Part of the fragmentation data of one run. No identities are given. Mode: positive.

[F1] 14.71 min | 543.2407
{"ms2": [[543.2408,100],[527.2892,5],[527.2571,1],[415.1803,4],[390.2896,5],[387.1473,3],[310.1489,3],[292.2629,4],[283.1559,4],[281.0957,3],[245.1371,3],[222.1452,25],[194.1497,5],[73.0660,5]]}

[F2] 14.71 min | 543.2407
{"ms2": [[543.2343,79],[528.2233,25],[499.2294,34],[417.2031,52],[416.1863,23],[415.1801,47],[351.1285,44],[349.1093,32],[261.1190,43],[245.2231,51],[242.1116,19],[231.0945,30],[196.9153,71],[194.1498,44],[165.0895,38],[118.0872,25],[112.0802,44],[84.0784,100]]}

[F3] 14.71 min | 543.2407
{"ms2": [[483.2816,11],[443.3922,71],[372.1844,18],[242.2036,12],[219.1093,14],[211.1231,18],[176.0661,19],[156.9096,30],[136.1107,20],[131.0826,100],[111.0779,24],[84.0800,76],[67.0600,5]]}

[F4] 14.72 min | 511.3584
{"ms2": [[511.3573,100],[496.3485,9],[474.2864,3],[455.4588,3],[446.8099,5],[421.9090,8],[405.2600,3],[335.2189,2],[252.1339,8],[236.9689,4],[215.1359,2],[208.0885,8],[198.1453,3],[173.0734,8],[161.1163,14],[115.0748,11],[97.0634,4]]}

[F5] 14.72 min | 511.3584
{"ms2": [[511.3587,100],[372.2716,9],[342.2171,21],[297.3363,15],[240.9332,10],[184.8888,19],[151.1460,18],[145.0983,47],[69.0708,14],[58.0724,18],[58.0643,21]]}

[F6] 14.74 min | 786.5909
{"ms2": [[786.5910,100],[769.5606,17],[627.4868,8],[613.3907,6],[559.3363,12],[532.4243,10],[520.2917,15],[475.2820,8],[463.3488,10],[460.2754,6],[446.2284,6],[444.3744,7],[354.2196,8],[339.2912,6],[312.2947,22],[311.2945,69],[294.3102,7],[55.0536,13]]}

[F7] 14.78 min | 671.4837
{"ms2": [[671.4848,100],[663.9075,3],[655.4066,2],[639.3578,4],[632.4320,1],[632.3535,3],[606.1729,5],[582.3857,17],[570.3464,3],[531.4136,2],[508.3195,2],[271.2440,2],[237.0824,8],[234.1372,9],[230.0948,5],[115.0732,11]]}

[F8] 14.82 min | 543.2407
{"ms2": [[543.2417,100],[528.4134,1],[514.3680,6],[510.3264,3],[501.2297,3],[473.3779,2],[470.1763,5],[443.2528,4],[428.3138,5],[397.2367,4],[388.2289,3],[378.0398,2],[319.2040,5],[222.1455,5],[99.0439,3]]}

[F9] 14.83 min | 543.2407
{"ms2": [[543.2401,100],[528.4698,2],[526.2114,1],[505.3070,2],[503.4104,2],[489.3355,2],[442.2408,2],[428.3315,3],[403.1735,3],[312.3250,2],[222.1442,4],[219.1711,2],[219.1355,3],[184.0707,4],[142.9384,2]]}

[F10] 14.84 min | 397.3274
{"ms2": [[397.3282,100],[381.2347,1],[379.3273,9],[342.9041,11],[339.8092,9],[315.2997,10],[199.1494,5],[199.0771,3],[189.0893,7],[136.9330,3],[109.0982,3]]}

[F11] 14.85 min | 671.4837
{"ms2": [[671.4836,100],[656.3633,1],[631.8397,1],[498.2577,1],[406.1589,1],[375.2517,1],[319.2200,5],[309.1655,1],[293.2439,1],[267.1393,1],[223.1454,2],[87.0427,2]]}

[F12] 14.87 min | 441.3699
{"ms2": [[441.3704,100],[424.3329,2],[348.0453,3],[341.2142,5],[341.0151,4],[325.3288,1],[312.2986,6],[303.2716,3],[245.1960,2],[198.1796,4],[191.2026,1],[191.1762,6],[181.1609,8],[174.0891,5],[164.0690,2],[123.1154,4],[95.0833,2],[87.0435,10]]}

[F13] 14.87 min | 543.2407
{"ms2": [[543.2423,100],[528.2282,13],[526.2038,3],[478.2925,8],[444.2407,3],[442.2357,4],[419.2543,8],[416.2206,3],[415.1804,20],[385.2515,2],[366.1562,11],[350.1129,6],[306.0999,7],[281.1889,6],[281.1245,7],[267.1901,3],[222.1449,15],[194.1545,3]]}

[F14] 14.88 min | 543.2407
{"ms2": [[526.2284,43],[500.2163,43],[498.2168,89],[416.1849,53],[415.1795,100],[407.7218,39],[389.1457,40],[355.1568,42],[352.3575,57],[329.1451,53],[284.2645,76],[223.0671,43],[187.0260,65],[180.0856,49],[165.0486,75],[142.9405,43],[126.0894,90],[123.0515,50]]}

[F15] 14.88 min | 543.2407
{"ms2": [[528.7017,4],[501.2374,27],[460.3934,29],[347.3369,42],[277.1180,10],[267.1058,8],[242.1159,11],[222.0629,47],[193.0939,33],[185.0966,14],[175.0810,55],[161.0411,100],[153.0393,55],[151.0467,52],[124.0340,17]]}

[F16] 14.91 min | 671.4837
{"ms2": [[671.4842,100],[543.0463,1],[485.3402,1],[375.2469,3],[143.1092,1],[140.1500,1]]}

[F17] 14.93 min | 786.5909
{"ms2": [[786.5894,46],[770.5822,12],[770.4980,8],[769.5620,25],[743.9023,9],[725.5349,9],[665.9605,11],[631.4016,9],[600.4451,16],[544.3420,18],[532.3014,12],[386.3425,12],[313.3284,10],[312.2919,34],[311.2944,100],[309.1861,17],[177.1095,40],[134.0869,16]]}

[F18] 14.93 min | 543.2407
{"ms2": [[543.2407,100],[527.3739,6],[526.3267,5],[501.2225,11],[498.2158,6],[474.2925,8],[456.1825,6],[415.1734,7],[399.2614,5],[349.1096,5],[318.2822,3],[312.2943,3],[270.1245,3],[263.2350,13],[257.1972,1],[193.0959,9],[181.8021,5],[157.1233,7]]}

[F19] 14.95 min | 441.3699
{"ms2": [[441.3718,100],[424.4051,8],[413.3020,5],[395.9570,4],[381.1873,7],[369.2831,8],[366.2767,13],[331.1505,9],[293.2260,5],[270.2389,8],[259.2377,5],[237.1076,6],[235.1655,8],[229.1968,4],[209.1189,5],[198.1111,5],[196.0336,5],[183.9740,5]]}

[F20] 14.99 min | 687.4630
{"ms2": [[687.4625,100],[673.6765,4],[669.4708,3],[651.2896,1],[620.4209,2],[616.3593,3],[615.2297,1],[604.1951,2],[416.0363,2],[381.1881,1],[246.1445,3],[161.1162,4],[89.0583,4],[58.0375,7]]}

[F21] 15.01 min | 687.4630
{"ms2": [[687.4561,100],[676.0096,4],[674.3981,4],[669.4581,16],[637.9369,4],[637.8977,11],[600.4085,3],[486.7918,5],[413.2078,4],[407.2745,6],[391.3066,5],[381.3583,8],[317.2450,3],[283.1667,6],[199.1295,9],[191.0823,4],[190.0847,3],[69.0329,19]]}

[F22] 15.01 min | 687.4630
{"ms2": [[649.4551,24],[600.3915,64],[599.2785,100],[547.3691,45],[531.3590,42],[462.3373,43],[445.3065,24],[415.2349,23],[394.2621,35],[356.3514,34],[351.2159,58],[338.2364,37],[334.1959,24],[319.2245,54],[309.1663,53],[268.1235,34],[89.0583,26],[73.0634,68]]}

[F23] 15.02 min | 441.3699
{"ms2": [[441.3711,100],[427.2963,5],[400.8915,25],[389.3370,7],[352.7159,11],[342.2931,5],[329.1959,21],[325.2923,10],[312.3004,7],[311.2941,4],[301.2587,7],[235.1704,15],[234.1868,13],[189.0906,19],[123.0415,25],[85.1024,6],[57.0684,20]]}

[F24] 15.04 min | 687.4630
{"ms2": [[687.4687,100],[673.3156,2],[672.4135,4],[654.4471,4],[646.4388,1],[635.3717,2],[620.4382,4],[619.2877,5],[600.5895,1],[548.3609,3],[507.4025,1],[432.2503,5],[395.2791,11],[379.2234,2],[339.2461,3],[280.1275,5],[253.1945,5]]}

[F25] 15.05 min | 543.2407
{"ms2": [[543.2427,100],[526.2058,5],[517.3891,8],[509.3539,1],[438.2847,2],[430.2755,7],[415.1791,6],[280.1236,8],[265.1747,8],[259.2060,10],[227.1288,8],[222.1496,11],[194.1495,16],[128.0912,15],[82.9501,22]]}

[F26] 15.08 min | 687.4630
{"ms2": [[666.9385,61],[618.4230,28],[575.3734,57],[573.3704,100],[561.3835,28],[489.3209,94],[409.2155,68],[407.2375,34],[403.2990,28],[395.2789,89],[376.2447,39],[367.1806,67],[336.2383,85],[335.2132,98],[231.1418,34],[177.1098,58],[170.1001,49],[95.0861,100]]}

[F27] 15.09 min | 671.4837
{"ms2": [[671.4844,100],[375.2469,1],[319.2238,1],[184.0731,1],[58.0641,1]]}

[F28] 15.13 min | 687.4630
{"ms2": [[687.4698,100],[683.3709,2],[669.4131,3],[617.3951,2],[598.4232,7],[563.3550,1],[548.3543,6],[544.7190,9],[483.4191,3],[414.1743,3],[407.2406,3],[389.2980,13],[353.2121,7],[351.2011,5],[350.2454,3],[299.1423,8],[283.1860,4]]}

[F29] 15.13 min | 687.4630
{"ms2": [[571.4065,49],[556.8745,37],[509.3379,38],[483.3343,30],[460.4412,33],[395.2657,46],[352.2191,28],[327.2639,67],[317.2144,41],[307.2585,48],[298.1349,45],[297.1665,25],[252.2281,28],[232.1268,30],[194.1502,100],[185.1303,52],[157.1018,36],[121.0982,83]]}

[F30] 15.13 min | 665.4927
{"ms2": [[665.4949,100],[650.2167,5],[626.2946,2],[609.3997,1],[453.2440,1],[410.2585,7],[409.9207,3],[390.2461,4],[367.2809,8],[232.1319,9]]}

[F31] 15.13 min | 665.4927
{"ms2": [[665.4919,100],[551.3270,6],[532.2093,16],[413.2667,5],[373.2243,6],[362.3352,5],[353.2244,8],[317.2071,4],[313.2697,8],[301.2609,11],[300.2894,6],[255.0844,18],[232.1234,5],[214.1187,16],[187.1447,4],[186.1145,7],[183.1163,6],[145.1016,22]]}

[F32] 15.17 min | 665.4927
{"ms2": [[665.4960,100],[634.3681,1],[605.4272,4],[508.3188,1],[508.2874,3],[494.3391,1],[448.3676,4],[438.2556,1],[354.2325,4],[246.1411,5],[203.1095,9],[203.0671,3]]}

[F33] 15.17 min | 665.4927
{"ms2": [[632.4442,40],[481.3279,35],[460.2341,13],[373.3165,6],[359.2071,39],[308.1321,7],[307.1945,5],[219.0785,12],[200.1132,33],[133.0983,49],[123.1146,18],[55.0188,100]]}

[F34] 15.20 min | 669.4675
{"ms2": [[669.4653,96],[653.4645,18],[375.2491,100],[373.2348,39],[337.2725,32],[319.2220,37],[318.2119,54],[317.2087,77],[301.2097,78],[282.2733,41],[249.1852,21],[233.1542,23],[187.1119,43],[171.1123,20],[165.0894,31],[147.1148,24],[133.0869,23],[55.0540,41]]}

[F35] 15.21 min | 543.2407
{"ms2": [[543.2399,100],[538.1960,1],[528.3420,1],[526.1796,1],[518.3569,2],[498.2310,1],[476.3549,3],[427.2584,1],[417.1853,1],[397.1742,3],[396.0947,3],[329.2091,2],[305.1000,1],[285.1302,1],[241.1545,2],[231.1161,4],[222.1475,4],[90.9763,4]]}

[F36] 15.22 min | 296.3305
{"ms2": [[296.3278,100],[282.2778,5],[280.1182,11],[172.0889,11],[162.1347,12]]}

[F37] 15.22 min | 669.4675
{"ms2": [[669.4683,100],[655.4824,2],[655.3932,2],[594.3961,8],[590.5212,2],[505.2755,4],[478.2377,7],[391.2755,1],[380.1513,8],[375.2482,2],[373.2250,6],[333.2422,2],[320.2291,1],[307.2667,3],[86.0348,8],[57.0334,5]]}

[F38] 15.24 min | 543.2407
{"ms2": [[543.2405,100],[526.2120,6],[498.2159,4],[497.3296,3],[480.2459,2],[477.1742,2],[443.3122,3],[432.2099,4],[415.1830,2],[378.2068,4],[356.6688,3],[311.2320,3],[305.0966,3],[299.0878,3],[258.9427,4],[222.1499,3],[110.1059,5],[86.0583,2]]}

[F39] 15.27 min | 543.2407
{"ms2": [[543.2424,100],[527.4023,5],[525.2232,4],[508.3503,2],[485.2640,5],[415.1779,4],[343.2665,4],[329.2386,2],[323.0234,3],[318.1375,4],[289.1406,3],[272.2402,2],[238.0895,4],[222.1503,5],[220.1727,6],[194.1500,7],[161.0932,7],[67.0528,3]]}

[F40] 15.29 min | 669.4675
{"ms2": [[669.4669,100],[653.4679,1],[651.5565,2],[644.5670,1],[639.4161,1],[623.0897,2],[584.2140,2],[509.3294,1],[504.3057,1],[477.1766,2],[471.2515,3],[373.2310,1],[271.2386,1],[246.1447,2],[239.1687,2],[159.1002,3],[88.0449,2],[59.0475,2]]}

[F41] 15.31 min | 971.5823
{"ms2": [[971.5791,100],[965.5604,5],[962.6796,3],[953.5689,3],[950.1294,30],[942.4300,5],[890.6335,6],[760.4290,21],[758.8965,6],[602.3516,3],[563.4035,3],[562.2530,4],[265.1678,7]]}

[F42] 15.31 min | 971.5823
{"ms2": [[971.5829,100],[785.5563,7],[719.9109,4],[690.3211,11],[627.3582,4],[603.4097,5],[602.3304,11],[601.7377,4],[559.3196,14],[457.2861,10],[436.2791,4],[378.1682,3],[371.2003,4],[341.1209,7],[243.2048,15],[222.1488,9],[215.1216,5],[128.0686,8]]}

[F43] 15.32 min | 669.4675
{"ms2": [[669.4668,100],[651.4019,2],[627.4576,4],[607.3510,2],[434.1855,4],[416.3128,1],[397.2828,3],[373.2371,1],[361.2314,2],[335.2194,1],[232.1313,1],[139.1108,3],[117.0885,5]]}

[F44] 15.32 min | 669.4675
{"ms2": [[669.4694,100],[651.4509,6],[535.3478,8],[392.2524,7],[373.2253,7],[330.9014,12],[327.1991,11],[318.2113,9],[317.3200,9],[317.2071,33],[246.1516,11],[224.1675,11],[187.1494,7],[163.1477,7],[161.0983,8],[135.1144,16],[98.1018,7],[95.0830,14]]}

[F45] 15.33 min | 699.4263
{"ms2": [[699.4288,100],[683.5209,9],[616.4461,15],[601.5175,6],[591.3912,3],[591.3490,3],[564.0552,4],[545.4194,2],[391.2659,5],[389.2086,2],[379.2454,5],[375.2951,9],[362.0162,6],[333.2753,9],[311.2926,5],[307.2607,2],[275.1730,7],[87.0437,4]]}

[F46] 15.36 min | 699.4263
{"ms2": [[699.4261,100],[684.4877,3],[683.5162,4],[659.2854,3],[631.4020,6],[621.4428,4],[545.2820,3],[496.8282,2],[427.3127,3],[398.2981,4],[392.2916,6],[324.1132,6],[302.1978,7],[301.2130,3],[297.7251,4],[272.1492,4],[194.1178,7],[193.1922,6]]}

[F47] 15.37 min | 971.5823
{"ms2": [[971.5788,100],[918.9071,2],[871.5716,8],[845.5172,7],[837.6082,4],[810.4803,2],[805.9450,9],[750.4373,4],[693.3907,10],[691.4066,4],[681.3429,1],[673.5081,4],[673.4067,4],[607.3288,2],[546.3287,2],[279.1159,8],[243.1282,3]]}

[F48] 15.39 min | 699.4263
{"ms2": [[699.4303,100],[694.5081,6],[659.2866,3],[654.3979,3],[631.6321,3],[557.9982,4],[533.2729,3],[404.3074,5],[324.1154,8],[314.3405,10],[313.3085,3],[313.1857,5],[304.2710,5],[188.1071,5],[145.0633,5],[95.0863,5],[89.0570,4],[85.0637,3]]}

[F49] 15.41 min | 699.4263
{"ms2": [[699.4287,100],[684.5270,3],[683.5212,1],[656.4948,2],[537.5366,4],[501.4014,6],[441.2652,1],[408.3386,3],[403.2240,5],[369.2961,2],[324.1145,18],[241.1419,2],[199.1349,3],[125.0685,2],[89.0601,2],[80.9455,2]]}

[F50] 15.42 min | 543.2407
{"ms2": [[543.2415,100],[528.3123,3],[503.1454,1],[498.2217,3],[482.2279,3],[448.2272,1],[442.3837,2],[415.1826,10],[410.9077,5],[355.1630,3],[313.1300,3],[302.9274,1],[299.1465,1],[254.1067,4],[222.1505,5],[194.1498,4],[139.1120,3],[97.0994,2]]}

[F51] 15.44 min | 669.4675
{"ms2": [[669.4695,100],[656.5057,2],[652.5460,3],[651.3428,1],[649.4568,5],[640.3068,1],[615.2987,1],[587.4663,2],[511.3318,1],[511.3082,1],[432.4333,1],[405.3187,2],[328.2013,1],[323.1901,3],[204.1389,2],[180.1381,2],[133.0889,3],[69.0667,1]]}

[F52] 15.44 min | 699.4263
{"ms2": [[699.4289,100],[693.4366,2],[636.7482,4],[636.5564,3],[573.3704,2],[546.3451,2],[482.3947,2],[398.2953,3],[387.2864,4],[353.2211,2],[324.1163,3],[323.1647,2],[308.0908,2],[277.2138,7],[270.1447,3],[267.1428,2],[247.1273,2],[155.1045,2]]}

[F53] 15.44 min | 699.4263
{"ms2": [[699.4240,33],[472.9409,6],[470.2603,4],[421.3715,6],[405.2140,4],[398.3034,29],[349.1950,9],[325.1135,9],[324.1148,100],[307.0874,6],[303.2711,8],[271.1698,4],[219.1097,6],[203.1768,4],[115.0361,7],[101.0568,7],[87.0418,5],[75.0444,8]]}

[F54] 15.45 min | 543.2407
{"ms2": [[543.2387,100],[504.1280,1],[502.2347,3],[496.3186,2],[413.2625,2],[411.2099,2],[361.1521,1],[360.2611,1],[355.1675,2],[349.1050,5],[345.8248,1],[344.1910,2],[259.2250,2],[177.1104,2]]}

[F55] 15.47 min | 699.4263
{"ms2": [[699.4291,100],[682.4777,2],[659.2953,2],[528.4396,2],[505.3459,1],[467.3392,3],[398.2899,1],[359.2175,1],[324.1175,1],[309.1852,1],[243.2043,2],[228.1268,4],[225.2590,3],[173.1518,2],[169.0595,1],[117.0925,3],[111.1154,4],[57.0325,1]]}

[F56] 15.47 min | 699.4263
{"ms2": [[699.4269,33],[421.3752,5],[398.2993,19],[325.1184,15],[324.1155,100],[308.0837,3],[307.0867,16],[304.2668,8],[279.0432,4],[193.1199,3],[163.1463,4],[152.0299,3],[85.0995,6],[73.0450,8],[71.0855,4]]}

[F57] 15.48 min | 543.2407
{"ms2": [[543.2407,100],[532.2948,1],[526.3581,4],[498.2165,4],[482.2279,2],[481.7320,1],[478.1691,2],[473.3784,2],[446.2196,4],[425.1874,2],[413.3684,2],[344.1866,3],[266.2156,1],[227.2133,1],[175.1314,2],[138.0891,4],[90.9740,1],[81.0672,1]]}

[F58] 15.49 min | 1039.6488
{"ms2": [[1039.6528,30],[1010.2379,7],[1003.0718,8],[821.4937,7],[755.4519,8],[730.4012,7],[729.4025,19],[711.3799,9],[659.4272,7],[659.3680,5],[648.5502,7],[615.4449,10],[560.2153,13],[546.2782,12],[545.2515,11],[544.2443,8],[543.2407,100],[542.2307,6]]}

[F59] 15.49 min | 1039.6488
{"ms2": [[1019.2337,26],[1018.7200,16],[1018.2219,12],[960.7830,10],[869.4701,11],[714.4051,12],[589.2424,11],[551.3761,11],[545.2526,32],[544.2450,49],[543.2407,100],[526.8546,9],[447.2205,10],[446.2055,11],[402.2336,18],[344.1979,11],[233.1339,12],[69.0322,15]]}

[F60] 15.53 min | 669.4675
{"ms2": [[669.4667,100],[557.3164,2],[533.8462,3],[506.2802,3],[485.3541,1],[479.3706,2],[440.1855,1],[421.3488,3],[372.2917,1],[317.2068,1],[309.2744,3],[307.2617,10],[177.1073,1],[147.0627,2],[133.0832,5],[67.0543,3]]}

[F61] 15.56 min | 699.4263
{"ms2": [[699.4276,100],[687.0549,1],[683.7526,1],[548.3956,3],[503.6682,4],[491.3516,2],[380.3534,2],[359.2132,2],[337.3094,2],[324.1155,9],[307.2607,1],[261.1412,4],[196.0572,2],[187.0950,2],[149.0573,6],[117.0919,1],[111.9007,1],[91.0744,8]]}

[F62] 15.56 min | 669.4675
{"ms2": [[669.4692,100],[653.5673,2],[635.3016,1],[586.5505,3],[414.2449,2],[373.2335,9],[365.1007,5],[349.2443,1],[335.2575,3],[317.2093,9],[312.2948,22],[241.1190,4],[234.0465,1],[147.1133,15],[111.0418,8],[93.0681,7],[80.0568,22]]}

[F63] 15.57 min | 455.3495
{"ms2": [[455.3480,100],[440.3745,23],[437.3867,14],[371.2695,12],[340.0786,19],[297.2263,13],[277.1937,10],[263.1224,27],[219.1706,12],[211.1405,16],[182.1153,36],[167.1049,43],[156.1355,21],[145.0973,32],[137.1343,9],[137.0572,33],[109.0985,38],[81.0718,11]]}

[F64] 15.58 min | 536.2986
{"ms2": [[536.3029,100],[521.3941,48],[520.4645,40],[519.4448,18],[493.9586,8],[448.3597,20],[403.1737,22],[380.2119,33],[347.1898,29],[276.2403,24],[214.1207,23],[213.1275,48],[207.0987,62],[201.1207,18],[163.0766,10],[129.0685,12],[117.0903,35],[112.0729,21]]}

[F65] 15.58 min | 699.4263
{"ms2": [[699.4271,100],[659.9293,1],[608.4688,6],[532.4089,2],[529.2684,2],[399.2997,6],[377.3239,1],[333.3261,1],[324.1147,5],[310.2834,2],[307.0894,2],[218.1485,3],[211.2045,5],[210.1849,3],[170.1152,6],[87.0434,7]]}

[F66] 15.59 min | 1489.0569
{"ms2": [[1489.0568,100],[1486.9331,2],[1472.9501,4],[1430.9622,3],[1031.6816,7],[961.6230,2],[960.6502,2],[876.5752,8],[649.4012,3],[632.4058,3],[631.4099,1]]}

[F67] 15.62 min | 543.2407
{"ms2": [[543.2401,100],[533.6826,2],[528.5098,1],[525.4066,2],[508.2953,1],[498.2157,2],[489.2664,3],[453.1869,1],[415.1790,8],[397.1675,4],[331.1465,4],[279.1550,4],[278.1923,6],[193.1173,2],[163.0699,8]]}

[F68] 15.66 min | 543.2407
{"ms2": [[543.2413,100],[529.2490,2],[442.2303,6],[388.1401,5],[351.1271,2],[344.1924,4],[333.0923,2],[297.1789,3],[293.8266,2],[283.2042,6],[275.2420,2],[275.1677,7],[245.1373,4],[221.1144,2],[167.1444,4],[152.1176,3],[139.0742,4],[127.1111,3]]}

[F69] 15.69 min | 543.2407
{"ms2": [[543.2449,100],[529.3669,26],[526.2046,5],[499.2404,38],[498.2942,26],[428.2095,32],[412.2736,46],[400.3192,16],[323.1359,17],[261.1078,12],[205.0975,15],[194.1552,22],[192.0882,16],[175.1337,12]]}

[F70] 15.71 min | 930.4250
{"ms2": [[930.4229,73],[888.3763,4],[887.3751,18],[886.3687,69],[885.3666,100],[767.2892,6]]}

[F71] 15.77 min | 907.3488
{"ms2": [[907.3490,100],[516.1946,1],[515.1948,1]]}

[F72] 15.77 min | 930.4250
{"ms2": [[930.4240,70],[887.3716,15],[886.3690,65],[885.3663,100],[767.2863,3],[119.0840,3]]}

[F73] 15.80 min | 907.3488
{"ms2": [[907.3481,100],[517.1983,2],[516.1973,7],[515.1939,21],[486.1821,1],[485.1825,1],[416.1447,2],[415.1433,1],[257.1604,1],[172.9950,1],[172.1196,1],[157.1382,1],[129.0460,1],[83.0478,3],[71.0848,1]]}

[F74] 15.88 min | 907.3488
{"ms2": [[907.3480,100],[840.0232,1],[515.1921,2],[515.1345,1],[441.3095,1],[239.1673,1],[123.0381,1],[89.0573,1]]}

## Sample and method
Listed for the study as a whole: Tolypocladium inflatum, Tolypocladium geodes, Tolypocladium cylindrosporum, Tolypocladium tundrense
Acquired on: 6545 Q-TOF LC/MS
Preparation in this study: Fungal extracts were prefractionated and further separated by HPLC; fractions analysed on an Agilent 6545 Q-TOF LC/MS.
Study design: Prefractions and HPLC fractions from four Tolypocladium fungal species were analysed by LC-MS and molecular networking to find peptaibols and related peptides such as tolypocladamide. The runs include methanol blanks and successive fractionation steps of T. inflatum.
Data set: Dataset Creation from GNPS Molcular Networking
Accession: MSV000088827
